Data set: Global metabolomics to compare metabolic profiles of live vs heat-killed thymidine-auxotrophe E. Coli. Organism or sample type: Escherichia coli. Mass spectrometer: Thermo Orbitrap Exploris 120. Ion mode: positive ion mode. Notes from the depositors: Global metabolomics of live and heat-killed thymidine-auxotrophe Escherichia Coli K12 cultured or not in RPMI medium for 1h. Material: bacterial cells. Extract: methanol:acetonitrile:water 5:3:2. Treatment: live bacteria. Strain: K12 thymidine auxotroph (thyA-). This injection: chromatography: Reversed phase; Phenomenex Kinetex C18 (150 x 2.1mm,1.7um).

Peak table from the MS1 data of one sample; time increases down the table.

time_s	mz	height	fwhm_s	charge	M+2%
91	210.024	3.5e4	40	-	-
91	444.097	3.5e4	6	-	-
91	101.012	3.3e4	3	-	-
91	159.969	9.3e5	2	-	-
92	90.507	2.8e5	5	-	-
92	417.803	3.9e4	2	-	-
92	71.029	4.3e4	2	-	-
92	119.029	5.3e4	5	-	-
92	143.959	4.3e4	3	-	-
93	184.986	2.6e5	2	-	-
93	442.651	4.9e4	2	-	-
93	568.692	3.5e4	2	-	-
93	497.857	3.7e4	5	-	-
93	101.012	3.2e4	2	-	-
93	181.996	6.0e4	2	-	-
93	224.989	5.0e4	31	-	-
93	294.863	4.3e4	25	-	-
93	442.540	4.1e4	1	-	-
94	202.078	9.6e5	2	-	-
94	120.037	4.2e4	5	-	-
94	497.480	3.2e4	4	-	-
94	495.979	3.2e4	7	-	-
94	77.999	5.4e5	32	-	-
94	98.016	5.2e4	6	-	-
94	167.055	3.3e4	19	-	-
94	202.078	9.2e5	1	-	-
94	200.972	3.6e5	60	-	-
94	398.386	3.4e4	1	-	-
95	159.965	4.6e4	46	-	-
95	115.076	3.9e4	14	-	-
95	181.996	9.1e4	9	-	-
95	185.154	4.1e4	65	-	-
95	68.993	2.9e5	9	-	-
95	276.897	1.0e5	53	-	-
95	223.064	8.2e4	53	-	-
96	141.114	7.5e5	29	1	-
96	120.037	3.4e4	4	-	-
96	70.013	1.7e5	5	-	-
96	119.086	1.8e5	20	-	-
96	497.731	4.6e4	4	-	-
96	204.967	7.7e4	46	-	-
97	159.969	1.1e6	4	-	-
97	87.004	6.9e5	15	-	-
97	68.993	2.8e5	1	-	-
97	119.029	4.8e4	3	-	-
97	143.959	3.8e4	3	-	-
97	86.006	4.5e4	14	-	-
98	119.536	4.1e5	55	-	-
98	304.892	1.0e5	46	-	-
98	99.056	3.6e4	31	-	-
98	110.018	3.5e4	8	-	-
98	184.961	3.3e4	32	-	-
98	220.118	3.1e5	9	-	-
98	90.507	2.9e5	2	-	-
99	186.956	4.4e5	49	-	-
99	77.001	4.1e4	8	-	-
99	101.012	3.4e4	7	-	-
99	102.128	2.3e5	4	-	-
99	194.118	2.0e5	2	-	-
100	796.634	7.8e5	1	3	-
100	814.607	2.2e5	1	3	-
100	88.112	3.6e4	8	-	-
100	68.993	4.2e5	3	-	-
100	115.964	9.7e4	5	-	-
100	357.627	8.6e4	1	-	-
100	210.112	6.6e4	2	-	-
100	173.078	4.7e4	3	-	-
100	156.991	7.9e4	18	-	-
100	828.611	8.2e5	1	3	-
100	608.230	1.9e5	1	2	-
100	818.299	1.7e5	1	-	-
100	828.277	1.4e5	1	-	-
100	608.481	1.4e5	1	-	-
100	90.109	1.3e5	1	-	-
100	90.071	1.2e5	1	-	-
100	846.583	1.2e5	1	3	-
100	90.146	9.9e4	1	-	-
100	835.938	6.2e4	1	3	-
100	830.280	5.7e4	1	-	-
100	178.123	4.3e4	2	-	-
100	78.999	3.8e4	7	-	-
100	371.541	3.5e4	2	-	-
100	136.022	3.2e4	7	-	-
101	119.029	7.5e4	3	-	-
101	824.641	1.0e6	1	3	-
101	842.614	3.1e5	1	3	-
101	618.984	7.6e4	1	-	-
101	843.951	7.1e4	1	-	-
101	860.922	7.1e4	1	-	-
101	618.732	5.9e4	1	2	-
101	116.144	3.7e4	5	-	-
101	365.625	6.9e4	2	-	-
101	842.280	6.3e4	1	-	-
101	815.644	4.0e4	1	-	-
101	235.000	3.7e4	6	-	-
101	870.083	8.3e4	1	3	-
101	112.520	7.9e4	3	-	-
102	838.644	2.4e5	1	3	-
102	195.123	1.6e5	2	-	-
102	781.292	9.0e4	1	2	-
